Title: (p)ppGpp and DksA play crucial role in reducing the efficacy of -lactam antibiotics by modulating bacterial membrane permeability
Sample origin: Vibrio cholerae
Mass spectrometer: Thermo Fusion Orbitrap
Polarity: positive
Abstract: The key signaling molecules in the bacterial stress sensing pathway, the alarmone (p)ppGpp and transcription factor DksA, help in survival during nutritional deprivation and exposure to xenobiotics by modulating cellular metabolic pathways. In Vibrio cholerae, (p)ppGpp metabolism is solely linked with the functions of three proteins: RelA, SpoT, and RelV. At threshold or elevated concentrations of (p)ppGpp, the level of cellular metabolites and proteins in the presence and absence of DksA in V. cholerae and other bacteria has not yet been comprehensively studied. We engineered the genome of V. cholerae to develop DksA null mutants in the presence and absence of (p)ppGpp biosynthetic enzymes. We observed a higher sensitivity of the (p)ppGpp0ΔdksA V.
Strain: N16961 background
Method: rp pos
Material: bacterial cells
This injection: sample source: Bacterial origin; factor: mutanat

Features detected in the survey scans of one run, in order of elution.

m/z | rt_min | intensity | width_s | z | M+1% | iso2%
316.1334 | 0.13 | 3.2e3 | 18 | - | - | -
306.2428 | 0.13 | 2.9e3 | 12 | - | - | -
223.1601 | 0.16 | 5.1e3 | 14 | - | - | -
163.0390 | 0.16 | 3.2e3 | 25 | - | - | -
320.2878 | 0.16 | 2.7e3 | 12 | - | - | -
144.1101 | 0.19 | 2.3e3 | 18 | - | - | -
91.0544 | 0.22 | 2.6e3 | 9 | - | - | -
225.1484 | 0.25 | 5.8e3 | 16 | - | - | -
237.1851 | 0.25 | 5.7e3 | 23 | - | - | -
143.0816 | 0.25 | 4.2e3 | 21 | - | - | -
173.0794 | 0.25 | 3.3e3 | 18 | - | - | -
201.1122 | 0.28 | 3.4e3 | 18 | - | - | -
175.1329 | 0.31 | 4.1e3 | 16 | - | - | -
286.2823 | 0.31 | 2.5e3 | 16 | - | - | -
183.1015 | 0.34 | 8.2e3 | 16 | - | - | -
118.0686 | 0.34 | 4.4e3 | 21 | - | - | -
206.1985 | 0.34 | 4.3e3 | 18 | - | - | -
174.1278 | 0.34 | 3.7e3 | 19 | - | - | -
181.0860 | 0.34 | 3.1e3 | 16 | - | - | -
219.2108 | 0.34 | 2.7e3 | 9 | - | - | -
217.1072 | 0.37 | 6.0e3 | 23 | - | - | -
115.0389 | 0.37 | 5.5e3 | 11 | - | - | -
375.1014 | 0.37 | 5.2e3 | 27 | - | - | -
80.9480 | 0.37 | 4.7e3 | 14 | - | - | -
284.9286 | 0.37 | 4.3e3 | 12 | - | - | -
100.1122 | 0.37 | 2.5e3 | 11 | - | - | -
159.1129 | 0.40 | 4.3e3 | 12 | - | - | -
112.0839 | 0.40 | 3.7e3 | 21 | - | - | -
105.9349 | 0.40 | 3.4e3 | 14 | - | - | -
464.1305 | 0.43 | 5.2e3 | 9 | - | - | -
191.1795 | 0.43 | 3.7e3 | 12 | - | - | -
223.1604 | 0.49 | 7.3e3 | 16 | - | - | -
97.0286 | 0.52 | 3.9e3 | 9 | - | - | -
141.0659 | 0.52 | 3.9e3 | 11 | - | - | -
165.0244 | 0.54 | 3.3e4 | 5 | - | - | -
143.9969 | 0.54 | 3.0e4 | 5 | - | - | -
106.9633 | 0.54 | 2.1e4 | 5 | - | - | -
215.1254 | 0.60 | 3.3e4 | 11 | - | - | -
441.2977 | 0.60 | 2.9e4 | 9 | - | - | -
185.1149 | 0.60 | 2.6e4 | 9 | - | - | -
193.1193 | 0.60 | 1.4e4 | 12 | - | - | -
273.1673 | 0.60 | 1.1e4 | 11 | - | - | -
299.1984 | 0.63 | 3.3e4 | 7 | - | - | -
305.0010 | 0.66 | 3.3e4 | 9 | - | - | -
147.0765 | 0.72 | 2.1e4 | 5 | - | - | -
165.0758 | 0.72 | 1.1e4 | 7 | - | - | -
449.1134 | 0.75 | 1.9e4 | 280 | - | - | -
277.2486 | 0.75 | 1.6e4 | 9 | - | - | -
104.0707 | 0.75 | 8.7e3 | 9 | - | - | -
86.0602 | 0.75 | 4.8e3 | 44 | - | - | -
207.0976 | 0.78 | 2.8e4 | 7 | - | - | -
100.0758 | 0.78 | 2.8e4 | 7 | - | - | -
244.0792 | 0.78 | 2.0e4 | 5 | - | - | -
652.0530 | 0.78 | 1.8e4 | 11 | - | - | -
405.0096 | 0.78 | 1.4e4 | 11 | - | - | -
706.0661 | 0.78 | 1.3e4 | 5 | - | - | -
589.0446 | 0.78 | 1.2e4 | 11 | - | - | -
127.0751 | 0.78 | 1.2e4 | 7 | - | - | -
93.0548 | 0.78 | 1.1e4 | 14 | - | - | -
113.0235 | 0.78 | 9.7e3 | 11 | - | - | -
191.1027 | 0.78 | 7.0e3 | 7 | - | - | -
284.2667 | 0.78 | 5.6e3 | 20 | - | - | -
225.1841 | 0.78 | 4.0e3 | 12 | - | - | -
261.0370 | 0.81 | 3.0e4 | 7 | - | - | -
145.0496 | 0.81 | 2.9e4 | 9 | - | - | -
204.0867 | 0.81 | 2.7e4 | 9 | - | - | -
293.0980 | 0.81 | 2.7e4 | 5 | - | - | -
429.0896 | 0.81 | 2.7e4 | 16 | - | - | -
70.0653 | 0.81 | 2.4e4 | 11 | - | - | -
276.1191 | 0.81 | 2.4e4 | 7 | - | - | -
85.0286 | 0.81 | 1.7e4 | 9 | - | - | -
163.0602 | 0.81 | 1.5e4 | 9 | - | - | -
176.0918 | 0.81 | 1.0e4 | 9 | - | - | -
206.1024 | 0.81 | 7.8e3 | 14 | - | - | -
159.0629 | 0.84 | 3.1e4 | 7 | - | - | -
144.0656 | 0.84 | 2.7e4 | 9 | - | - | -
427.0765 | 0.84 | 2.5e4 | 7 | - | - | -
97.0285 | 0.84 | 2.1e4 | 11 | - | - | -
291.1187 | 0.84 | 1.9e4 | 5 | - | - | -
119.0704 | 0.84 | 1.6e4 | 11 | - | - | -
423.0643 | 0.84 | 1.6e4 | 9 | - | - | -
119.0166 | 0.84 | 1.5e4 | 7 | - | - | -
690.2145 | 0.84 | 1.5e4 | 5 | - | - | -
484.2015 | 0.84 | 1.2e4 | 11 | - | - | -
364.1352 | 0.84 | 1.2e4 | 18 | - | - | -
173.0921 | 0.84 | 8.8e3 | 7 | - | - | -
116.1071 | 0.84 | 8.1e3 | 32 | - | - | -
169.0860 | 0.84 | 4.8e3 | 14 | - | - | -
642.0821 | 0.87 | 1.1e4 | 5 | - | - | -
71.0493 | 0.87 | 8.4e3 | 186 | - | - | -
299.1264 | 0.87 | 5.1e3 | 122 | - | - | -
211.2057 | 0.87 | 4.7e3 | 25 | - | - | -
194.1621 | 0.87 | 3.9e3 | 14 | - | - | -
604.0430 | 0.90 | 1.4e4 | 12 | - | - | -
237.0793 | 0.90 | 1.3e4 | 34 | - | - | -
130.9651 | 0.90 | 8.8e3 | 12 | - | - | -
450.0190 | 0.90 | 7.3e3 | 14 | - | - | -
255.1722 | 0.90 | 5.9e3 | 9 | - | - | -
174.0874 | 0.90 | 5.8e3 | 11 | - | - | -
403.1276 | 0.93 | 2.2e4 | 32 | - | - | -
91.0391 | 0.93 | 7.4e3 | 209 | - | - | -
234.9537 | 0.93 | 4.9e3 | 7 | - | - | -
218.9813 | 0.96 | 1.9e4 | 11 | - | - | -
178.9927 | 0.96 | 1.9e4 | 11 | - | - | -
322.9929 | 0.96 | 1.6e4 | 57 | - | - | -
362.9853 | 0.96 | 1.5e4 | 19 | - | - | -
167.0915 | 0.96 | 1.1e4 | 14 | - | - | -
203.0037 | 0.96 | 5.9e3 | 7 | - | - | -
213.1486 | 0.96 | 4.8e3 | 21 | - | - | -
83.0493 | 0.96 | 4.8e3 | 73 | - | - | -
191.1795 | 0.96 | 4.7e3 | 14 | - | - | -
431.0858 | 0.96 | 3.6e3 | 12 | - | - | -
341.0035 | 0.99 | 1.4e4 | 67 | - | - | -
183.1015 | 0.99 | 1.0e4 | 28 | - | - | -
445.0021 | 0.99 | 5.2e3 | 11 | - | - | -
225.1845 | 0.99 | 5.0e3 | 25 | - | - | -
297.2790 | 0.99 | 4.7e3 | 14 | - | - | -
602.0480 | 0.99 | 3.5e3 | 11 | - | - | -
219.0976 | 1.02 | 2.9e4 | 9 | - | - | -
851.2642 | 1.02 | 1.4e4 | 9 | - | - | -
146.0812 | 1.02 | 5.6e3 | 184 | - | - | -
205.0474 | 1.02 | 5.0e3 | 7 | - | - | -
93.0128 | 1.02 | 5.0e3 | 163 | - | - | -
165.1638 | 1.02 | 4.3e3 | 9 | - | - | -
155.0703 | 1.02 | 3.9e3 | 21 | - | - | -
245.1133 | 1.05 | 2.6e4 | 9 | - | - | -
179.0172 | 1.05 | 2.4e4 | 9 | - | - | -
672.1066 | 1.05 | 1.3e4 | 7 | - | - | -
80.0208 | 1.05 | 1.0e4 | 9 | - | - | -
192.1231 | 1.05 | 7.8e3 | 14 | - | - | -
178.9460 | 1.05 | 6.8e3 | 7 | - | - | -
115.0390 | 1.05 | 5.6e3 | 23 | - | - | -
408.9959 | 1.05 | 5.6e3 | 9 | - | - | -
193.1222 | 1.05 | 5.5e3 | 21 | - | - | -
317.2122 | 1.05 | 5.2e3 | 9 | - | - | -
158.0813 | 1.05 | 5.2e3 | 7 | - | - | -
162.9737 | 1.08 | 2.0e4 | 9 | - | - | -
149.0921 | 1.08 | 1.5e4 | 11 | - | - | -
392.0344 | 1.08 | 1.2e4 | 19 | - | - | -
141.0910 | 1.08 | 9.8e3 | 30 | - | - | -
180.9843 | 1.08 | 8.3e3 | 7 | - | - | -
171.0740 | 1.08 | 7.3e3 | 7 | - | - | -
233.1570 | 1.08 | 6.7e3 | 7 | - | - | -
166.0944 | 1.08 | 5.2e3 | 60 | - | - | -
161.9696 | 1.08 | 4.2e3 | 12 | - | - | -
484.1168 | 1.11 | 3.3e4 | 11 | - | - | -
242.5620 | 1.11 | 2.8e4 | 11 | - | - | -
148.9758 | 1.11 | 2.4e4 | 21 | - | - | -
289.1370 | 1.11 | 2.2e4 | 7 | - | - | -
125.0388 | 1.11 | 1.8e4 | 30 | - | - | -
106.0864 | 1.11 | 1.5e4 | 11 | - | - | -
177.9923 | 1.11 | 6.5e3 | 37 | - | - | -
308.0643 | 1.11 | 6.5e3 | 9 | - | - | -
299.0853 | 1.11 | 5.4e3 | 23 | - | - | -
256.1601 | 1.11 | 5.1e3 | 23 | - | - | -
159.1016 | 1.11 | 4.8e3 | 16 | - | - | -
244.0929 | 1.14 | 1.7e4 | 12 | - | - | -
130.0864 | 1.14 | 1.3e4 | 12 | - | - | -
266.0872 | 1.14 | 8.3e3 | 18 | - | - | -
392.3373 | 1.14 | 6.3e3 | 7 | - | - | -
143.0698 | 1.14 | 6.0e3 | 32 | - | - | -
718.1000 | 1.14 | 4.5e3 | 12 | - | - | -
181.0288 | 1.14 | 4.3e3 | 39 | - | - | -
907.1422 | 1.14 | 3.9e3 | 9 | - | - | -
131.1067 | 1.14 | 3.7e3 | 11 | - | - | -
146.0925 | 1.17 | 2.1e4 | 9 | - | - | -
175.1077 | 1.17 | 1.1e4 | 7 | - | - | -
259.0926 | 1.17 | 1.1e4 | 9 | - | - | -
195.1228 | 1.17 | 7.7e3 | 34 | - | - | -
386.0262 | 1.17 | 5.2e3 | 12 | - | - | -
120.0198 | 1.17 | 3.8e3 | 34 | - | - | -
190.0126 | 1.20 | 3.0e4 | 9 | - | - | -
217.1296 | 1.20 | 2.7e4 | 12 | - | - | -
441.1110 | 1.20 | 1.5e4 | 16 | - | - | -
418.0340 | 1.20 | 9.0e3 | 16 | - | - | -
446.9873 | 1.20 | 7.2e3 | 14 | - | - | -
437.9666 | 1.20 | 6.1e3 | 11 | - | - | -
448.0178 | 1.20 | 6.0e3 | 9 | - | - | -
115.0389 | 1.20 | 5.7e3 | 46 | - | - | -
432.0231 | 1.20 | 5.6e3 | 14 | - | - | -
86.1047 | 1.20 | 5.3e3 | 30 | - | - | -
153.0339 | 1.20 | 5.2e3 | 39 | - | - | -
468.0294 | 1.20 | 5.2e3 | 18 | - | - | -
404.1271 | 1.20 | 4.8e3 | 19 | - | - | -
214.0897 | 1.20 | 4.1e3 | 9 | - | - | -
349.0675 | 1.23 | 3.3e4 | 16 | - | - | -
217.0819 | 1.23 | 2.5e4 | 12 | - | - | -
717.1160 | 1.23 | 1.8e4 | 9 | - | - | -
696.1175 | 1.23 | 1.7e4 | 11 | - | - | -
261.0371 | 1.23 | 1.5e4 | 7 | - | - | -
350.0578 | 1.23 | 1.3e4 | 23 | - | - | -
240.1077 | 1.23 | 1.2e4 | 5 | - | - | -
86.0966 | 1.23 | 1.1e4 | 7 | - | - | -
320.1453 | 1.23 | 1.1e4 | 9 | - | - | -
733.1106 | 1.23 | 1.1e4 | 11 | - | - | -
187.0601 | 1.23 | 8.9e3 | 7 | - | - | -
712.1121 | 1.23 | 8.6e3 | 14 | - | - | -
174.9914 | 1.25 | 1.5e4 | 7 | - | - | -
176.0554 | 1.25 | 1.4e4 | 11 | - | - | -
172.9770 | 1.25 | 1.2e4 | 19 | - | - | -
